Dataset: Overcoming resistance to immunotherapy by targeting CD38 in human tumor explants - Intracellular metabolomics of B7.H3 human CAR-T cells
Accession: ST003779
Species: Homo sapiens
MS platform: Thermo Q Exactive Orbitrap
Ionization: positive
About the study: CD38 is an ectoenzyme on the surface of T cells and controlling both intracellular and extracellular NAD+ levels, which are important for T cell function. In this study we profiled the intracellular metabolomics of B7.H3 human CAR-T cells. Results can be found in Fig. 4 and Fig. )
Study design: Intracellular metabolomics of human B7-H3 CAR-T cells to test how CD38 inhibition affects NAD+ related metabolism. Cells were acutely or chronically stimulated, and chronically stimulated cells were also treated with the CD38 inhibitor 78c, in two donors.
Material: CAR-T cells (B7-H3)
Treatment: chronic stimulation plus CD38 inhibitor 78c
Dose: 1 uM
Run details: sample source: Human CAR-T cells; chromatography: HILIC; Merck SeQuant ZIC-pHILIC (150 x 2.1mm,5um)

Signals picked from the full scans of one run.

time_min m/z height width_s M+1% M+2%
0.12 85.076 5.1e6 5 - -
0.14 73.076 1.4e7 5 4 -
0.14 98.071 1.4e7 5 - -
0.14 112.087 1.1e7 5 5 -
0.14 101.071 8.4e6 5 - -
0.14 97.076 6.3e6 5 - -
0.14 140.082 5.8e6 5 7 -
0.14 137.082 4.6e6 5 - -
0.14 110.071 4.1e6 5 6 -
0.14 103.087 3.9e6 4 - -
0.14 151.098 3.6e6 5 7 10
0.14 154.098 3.3e6 5 - -
0.14 145.097 2.8e6 5 - -
0.14 117.066 2.8e6 5 - -
0.14 113.071 2.7e6 5 - -
0.14 115.087 2.7e6 5 - -
0.14 128.082 2.7e6 5 - -
0.14 155.093 2.5e6 5 - -
0.14 136.087 2.5e6 5 - -
0.14 126.066 2.5e6 5 - -
0.38 85.076 4.4e6 7 4 -
0.74 85.076 3.1e6 5 - -
0.88 98.071 4.2e6 7 - -
0.96 98.071 1.1e7 5 5 -
0.96 112.087 9.3e6 5 6 -
0.96 73.076 8.4e6 5 4 -
0.96 101.071 5.4e6 5 - -
0.96 140.082 4.9e6 5 6 -
0.96 97.076 4.5e6 5 - -
0.96 85.076 4.2e6 5 5 -
0.96 137.082 3.9e6 5 - -
0.96 110.071 3.3e6 5 6 -
0.96 151.098 3.3e6 5 8 -
0.96 154.098 2.9e6 5 - -
0.96 103.087 2.9e6 5 - -
1.09 112.087 7.0e6 5 5 -
1.09 98.071 5.1e6 5 - -
1.09 171.113 4.3e6 37 - -
1.09 101.071 3.2e6 5 - -
1.09 137.082 2.9e6 5 6 -
1.09 97.076 2.8e6 5 - -
1.31 171.113 4.0e6 14 - -
1.47 85.076 3.5e6 5 - -
1.59 85.076 3.3e6 3 - -
1.61 112.087 7.4e6 5 - -
1.61 140.082 4.3e6 5 - -
1.61 98.071 4.1e6 5 - -
1.61 137.082 4.1e6 3 - -
1.61 151.098 3.1e6 5 - -
1.61 154.098 2.5e6 5 - -
1.61 179.093 2.4e6 3 - -
1.67 786.601 5.7e6 15 52 -
1.67 788.616 3.4e6 15 43 12
1.69 399.251 2.5e7 13 18 2
1.69 760.585 1.5e7 15 45 12
1.69 703.575 7.8e6 16 43 14
1.69 628.183 4.7e6 14 35 -
1.69 810.601 4.6e6 14 45 -
1.69 732.553 3.2e6 13 41 -
1.69 600.469 2.9e6 14 36 9
1.69 556.443 2.8e6 13 37 9
1.69 512.417 2.7e6 13 30 -
1.69 468.390 2.6e6 13 24 -
1.73 119.086 8.0e6 7 10 -
1.75 112.087 7.2e6 5 - -
1.75 73.076 4.7e6 5 - -
1.75 98.071 4.6e6 5 - -
1.75 137.082 2.9e6 5 - -
1.77 393.286 1.1e7 16 23 3
1.77 376.260 5.1e6 17 20 -
1.77 327.253 2.5e6 14 19 -
1.77 135.081 2.5e6 16 14 -
1.78 415.212 9.5e7 15 27 4
1.78 432.239 2.9e7 15 25 4
1.78 437.194 6.8e6 15 24 5
1.78 281.139 4.2e6 16 14 -
1.78 387.193 4.1e6 15 19 -
1.80 149.060 5.3e7 16 10 -
1.80 315.123 1.4e7 14 21 2
1.80 332.149 1.2e7 14 19 3
1.80 118.065 3.0e6 20 11 -
1.84 337.105 4.7e6 16 21 -
1.84 106.014 3.6e6 12 - -
1.84 162.076 2.8e6 12 - -
1.86 218.139 8.4e6 12 12 -
1.88 112.087 1.3e7 5 - -
1.88 73.076 6.5e6 5 - -
1.88 137.082 6.0e6 5 - -
1.88 98.071 6.0e6 5 - -
1.88 140.082 5.2e6 5 - -
1.88 151.098 5.0e6 5 - -
1.88 122.071 3.9e6 5 - -
1.88 154.098 3.9e6 5 - -
1.88 110.071 3.6e6 5 - -
1.88 104.107 3.5e6 45 7 -
1.88 136.087 3.3e6 5 - -
1.88 179.093 3.2e6 5 - -
1.88 97.076 2.9e6 5 - -
1.88 163.098 2.9e6 5 - -
1.88 193.109 2.8e6 5 - -
1.88 101.071 2.8e6 5 - -
1.88 86.097 2.7e6 30 - -
1.88 167.093 2.4e6 5 - -
1.90 163.076 3.4e6 19 11 51
1.92 228.196 3.4e6 21 13 -
1.96 180.066 3.1e6 8 10 -
1.98 251.186 2.6e6 9 14 -
1.98 211.097 2.5e6 8 - -
2.00 357.088 1.3e7 8 16 4
2.00 225.196 5.1e6 14 14 -
2.02 335.106 3.8e7 8 16 1
2.02 160.043 2.6e7 8 6 4
2.02 176.071 1.4e7 8 10 -
2.04 85.076 2.6e6 3 - -
2.06 274.274 6.7e6 17 - -
2.06 220.108 4.0e6 10 12 -
2.06 240.232 2.5e6 12 16 -
2.07 343.296 1.5e7 12 19 2
2.07 309.127 6.0e6 8 17 5
2.07 252.098 2.5e6 12 11 -
2.09 226.180 5.5e6 8 12 -
2.09 244.191 2.9e6 8 15 -
2.11 228.160 7.6e7 8 13 1
2.11 170.118 3.4e6 8 9 -
2.11 193.061 2.9e6 8 14 -
2.13 232.108 7.3e6 10 12 -
2.13 151.051 4.8e6 7 - -
2.15 249.135 1.5e8 7 13 1
2.15 230.093 8.3e6 7 13 -
2.15 271.117 6.7e6 6 12 -
2.15 190.098 5.0e6 8 - -
2.15 231.124 4.4e6 7 - -
2.15 212.101 4.2e6 7 - -
2.15 248.103 4.1e6 12 12 -
2.15 151.087 3.0e6 12 - -
2.17 190.119 5.1e6 7 9 -
2.17 405.141 4.7e6 7 21 -
2.19 239.149 1.2e7 6 10 -
2.19 250.119 8.3e6 19 12 -
2.19 247.119 5.3e6 12 12 -
2.19 325.103 5.2e6 10 13 -
2.19 265.130 3.6e6 10 17 -
2.19 302.197 3.2e6 6 - -
2.19 299.149 3.0e6 8 - -
2.19 256.176 2.8e6 6 - -
2.19 296.124 2.7e6 21 16 -
2.21 192.160 2.5e7 8 9 -
2.23 112.087 4.7e7 3 - -
2.23 73.076 2.9e7 3 - -
2.23 98.071 1.7e7 3 - -
2.23 137.082 1.7e7 3 - -
2.23 140.082 1.6e7 3 - -
2.23 151.098 1.4e7 3 - -
2.23 124.087 1.3e7 5 - -
2.23 154.098 1.2e7 3 - -
2.23 128.954 1.1e7 5 - -
2.23 97.076 9.8e6 5 - -
2.23 217.120 9.4e6 3 - -
2.23 122.071 9.0e6 5 - -
2.23 101.071 8.9e6 5 - -
2.23 163.098 8.9e6 5 - -
2.23 136.087 8.8e6 5 - -
2.23 178.098 8.7e6 12 8 7
2.23 179.093 8.3e6 6 - -
2.23 168.113 8.0e6 3 - -
2.23 208.120 7.9e6 3 - -
2.23 193.109 7.8e6 3 - -
2.23 110.071 7.7e6 5 - -
2.23 144.113 7.7e6 5 - -
2.23 169.109 7.4e6 3 - -
2.23 175.098 7.3e6 5 - -
2.23 181.109 7.2e6 3 - -
2.23 166.098 6.9e6 7 7 -
2.23 123.067 6.8e6 5 - -
2.23 149.082 6.5e6 5 - -
2.23 111.092 6.4e6 3 - -
2.23 155.093 6.3e6 3 - -
2.23 220.120 6.1e6 5 - -
2.23 139.098 6.0e6 3 - -
2.23 126.103 5.9e6 3 - -
2.23 190.109 5.6e6 5 - -
2.23 194.104 5.6e6 3 - -
2.23 202.109 5.6e6 6 - -
2.23 150.103 5.6e6 5 - -
2.23 167.093 5.4e6 5 - -
2.23 115.087 5.4e6 5 - -
2.23 138.103 5.3e6 5 - -
2.23 206.104 5.2e6 3 - -
2.23 178.109 5.2e6 5 - -
2.23 177.114 5.2e6 5 - -
2.23 170.093 5.0e6 3 - -
2.23 152.082 5.0e6 5 - -
2.23 207.124 5.0e6 10 - -
2.23 164.093 4.8e6 5 - -
2.23 145.097 4.6e6 5 - -
2.23 165.114 4.4e6 5 - -
2.23 164.082 4.4e6 9 - -
2.23 183.124 4.2e6 3 - -
2.23 126.066 4.2e6 6 - -
2.23 165.077 4.1e6 6 - -
2.23 127.087 4.0e6 5 - -
2.23 232.120 3.9e6 5 - -
2.23 205.109 3.9e6 6 - -
2.23 191.093 3.7e6 6 - -
2.23 125.082 3.7e6 5 - -
2.23 148.087 3.6e6 6 - -
2.23 216.124 3.6e6 6 - -
2.23 234.135 3.6e6 3 - -
2.23 138.066 3.6e6 6 - -
2.23 130.098 3.5e6 5 - -
2.23 156.077 3.5e6 6 - -
2.23 189.114 3.5e6 3 - -
2.23 161.082 3.4e6 5 - -
2.23 180.113 3.4e6 5 - -
2.23 113.071 3.4e6 6 - -
2.23 184.108 3.3e6 3 - -
2.23 218.104 3.3e6 7 - -
2.23 204.125 3.3e6 3 - -
2.23 102.066 3.3e6 5 - -
2.23 197.104 3.2e6 5 - -
2.23 211.119 3.2e6 5 - -
2.23 247.130 3.2e6 3 - -
2.23 141.077 3.1e6 3 - -
2.23 188.093 3.1e6 6 - -
2.23 259.130 3.0e6 5 - -
2.23 85.076 3.0e6 5 - -
2.23 117.066 3.0e6 3 - -
2.23 222.135 2.9e6 3 - -
2.23 209.104 2.9e6 5 - -
2.23 128.082 2.9e6 5 - -
2.23 176.093 2.9e6 6 - -
2.23 131.082 2.9e6 7 - -
2.23 116.082 2.8e6 3 - -
2.23 223.119 2.7e6 7 - -
2.23 187.098 2.6e6 5 - -
2.23 142.098 2.6e6 6 - -
2.23 219.124 2.6e6 5 - -
2.23 139.087 2.5e6 5 - -
2.23 246.135 2.5e6 6 - -
2.27 239.067 5.9e7 21 11 1
2.27 171.113 5.9e6 162 - -
2.27 423.152 2.9e6 21 22 -
2.27 279.098 2.8e6 24 - -
2.36 195.123 2.3e7 16 9 -
2.36 169.061 8.1e6 13 8 -
2.36 195.077 5.9e6 22 - -
2.36 208.108 4.5e6 22 12 -
2.36 217.105 3.7e6 15 10 -
2.38 206.093 3.3e6 20 13 -
2.42 167.082 8.1e7 25 9 -
2.42 114.092 5.1e6 13 7 -
2.42 241.082 2.5e6 22 12 -
2.46 264.108 3.0e6 21 11 -
2.50 104.071 4.1e6 29 5 -
2.50 127.087 2.8e6 15 - -
2.52 169.097 3.6e7 13 8 -
2.52 181.026 8.0e6 12 6 -
2.56 197.092 4.8e6 23 10 -
2.60 170.045 1.3e7 6 - -
2.60 85.076 8.3e6 5 - -
2.60 103.087 3.8e6 8 - -
2.63 125.071 2.1e7 15 6 -
2.63 151.097 1.6e7 7 - -
2.63 149.071 7.9e6 31 - -
2.63 127.050 2.6e6 12 - -
2.65 168.123 3.9e6 14 8 -
2.65 173.079 3.6e6 14 - -
2.69 170.045 1.8e7 12 8 1
2.69 228.048 2.9e6 15 9 -
2.71 188.056 8.0e6 19 8 -
2.71 110.024 3.1e6 15 8 -
2.73 185.092 1.6e7 28 10 -
2.73 171.077 8.4e6 13 8 -
2.73 183.077 4.7e6 29 - -
2.73 137.071 2.8e6 36 9 -
2.75 124.063 2.6e7 14 6 -
2.75 156.066 2.9e6 22 8 -
2.81 85.076 3.5e6 5 - -
2.81 206.066 2.5e6 14 - -
2.83 111.055 9.7e6 12 6 -
2.83 188.093 8.6e6 15 11 -
2.83 112.087 5.5e6 5 - -
2.83 154.098 4.4e6 19 7 -
2.83 137.082 3.3e6 5 - -
2.87 190.098 2.0e7 20 10 -
2.87 186.076 8.3e6 36 10 -
2.87 167.095 3.3e6 22 - -
2.91 166.098 3.1e8 40 9 -
2.91 195.077 6.7e6 16 10 -
2.93 149.071 3.6e7 42 9 -
2.93 123.055 5.5e6 5 - -
2.93 157.061 3.8e6 16 - -
2.95 182.093 3.7e6 21 10 5
2.95 158.118 3.2e6 15 11 -
2.97 102.055 2.1e7 11 5 -
2.97 83.061 5.9e6 8 - -
2.97 128.052 3.9e6 8 4 -
2.97 74.060 3.1e6 15 - -
2.97 164.082 2.6e6 40 10 12
2.99 231.098 5.1e6 14 10 -
3.00 134.081 6.3e7 13 6 -
3.00 155.082 2.7e7 32 8 -
3.02 243.098 4.2e7 15 11 1
3.04 123.055 3.8e7 11 7 -
3.04 135.085 4.0e6 7 - -
3.10 90.055 4.0e6 13 - -
3.12 200.056 4.0e6 19 10 -
3.16 213.087 1.2e7 16 - -
3.16 141.066 9.4e6 13 7 -
3.16 246.170 6.3e6 22 16 -
3.18 120.066 1.8e7 16 5 -
3.18 136.087 5.5e6 19 10 -
3.20 192.087 3.0e7 14 7 -
3.22 188.080 5.9e6 25 9 -
3.28 113.071 1.0e7 11 5 -
3.30 112.087 1.1e7 7 - -
3.30 184.108 6.3e6 15 10 -
3.30 137.082 4.9e6 6 - -
3.30 140.082 4.6e6 22 - -
3.30 151.098 3.6e6 6 - -
3.30 110.072 3.6e6 7 - -
3.30 154.098 3.0e6 7 - -
3.30 207.124 2.6e6 22 11 -
3.30 193.109 2.5e6 6 - -
3.32 122.072 3.9e6 7 - -
3.34 232.082 1.4e7 15 11 2
3.34 140.071 9.1e6 12 7 -
3.35 187.072 8.1e6 18 8 -
3.35 288.119 8.0e6 18 12 -
3.39 124.087 1.1e7 5 6 -
3.45 326.126 2.6e6 8 14 -
3.47 88.076 2.6e6 20 - -
3.51 101.071 4.7e6 20 - -
3.55 185.092 3.9e7 34 9 -
3.55 169.061 1.1e7 15 8 -
3.55 222.097 4.3e6 16 9 -
3.61 202.071 6.8e6 16 10 -
3.63 184.061 3.9e6 14 - -
3.63 245.066 2.9e6 13 13 -
3.63 109.076 2.7e6 19 8 -
3.65 113.071 6.4e7 13 6 -
3.65 127.087 5.5e7 19 7 -
3.67 200.056 1.2e7 11 9 -
3.67 95.061 5.7e6 13 7 -
3.67 187.060 3.3e6 14 9 -
3.69 213.087 7.4e6 28 - -
3.69 195.077 5.5e6 20 9 -
3.69 199.081 4.2e6 14 - -
3.69 235.069 2.7e6 15 14 -
3.71 171.077 1.3e7 17 8 -
3.71 170.081 7.4e6 16 9 14
3.78 83.061 4.0e6 7 - -
3.80 143.082 1.5e7 14 7 -
3.82 131.034 3.4e6 12 6 -
3.86 170.093 2.4e6 19 - -
3.88 150.076 1.4e7 27 5 -
3.88 216.087 4.0e6 19 - -
3.88 215.067 3.6e6 22 10 -
3.88 180.077 2.5e6 27 - -
3.92 279.059 6.6e6 27 11 -
3.92 83.061 4.4e6 9 - -
3.94 196.061 3.2e6 22 - -
3.98 112.087 1.5e7 5 5 -
3.98 137.082 6.1e6 5 - -
3.98 140.082 5.4e6 5 - -
3.98 151.098 5.0e6 5 - -
3.98 122.071 4.6e6 5 - -
3.98 110.071 4.3e6 5 - -
3.98 154.098 4.2e6 5 - -
3.98 136.087 3.8e6 5 - -
3.98 163.098 3.7e6 5 - -
3.98 193.109 3.2e6 5 - -
3.98 179.093 3.0e6 5 - -
3.98 167.093 3.0e6 5 - -
3.98 152.082 2.6e6 5 - -
3.98 126.103 2.6e6 5 - -
3.98 111.092 2.5e6 5 - -
3.98 149.082 2.4e6 5 - -
4.00 148.061 2.6e6 10 - -
4.03 124.087 6.8e6 8 6 -
4.09 257.077 5.6e7 31 11 -
4.09 229.082 5.3e6 21 11 -
4.09 252.108 3.9e6 20 12 -
4.11 180.087 6.7e8 38 7 1
4.11 157.097 1.6e7 24 - -
4.11 172.061 1.2e7 14 - -
4.11 215.103 5.7e6 22 12 -
4.11 83.061 4.9e6 12 - -
4.13 118.086 3.7e6 7 - -
4.13 367.152 3.4e6 23 14 -
4.13 74.060 3.0e6 15 - -
4.17 206.083 3.1e6 36 - -
4.19 162.076 1.1e7 38 - -
4.19 284.061 7.1e6 35 5 -
4.21 180.093 3.3e6 36 - -
4.25 368.136 9.5e6 15 15 3
4.25 180.079 5.1e6 39 - -
4.25 83.061 4.7e6 15 - -
4.27 148.061 4.3e6 19 - -
4.27 386.147 2.4e6 12 20 -
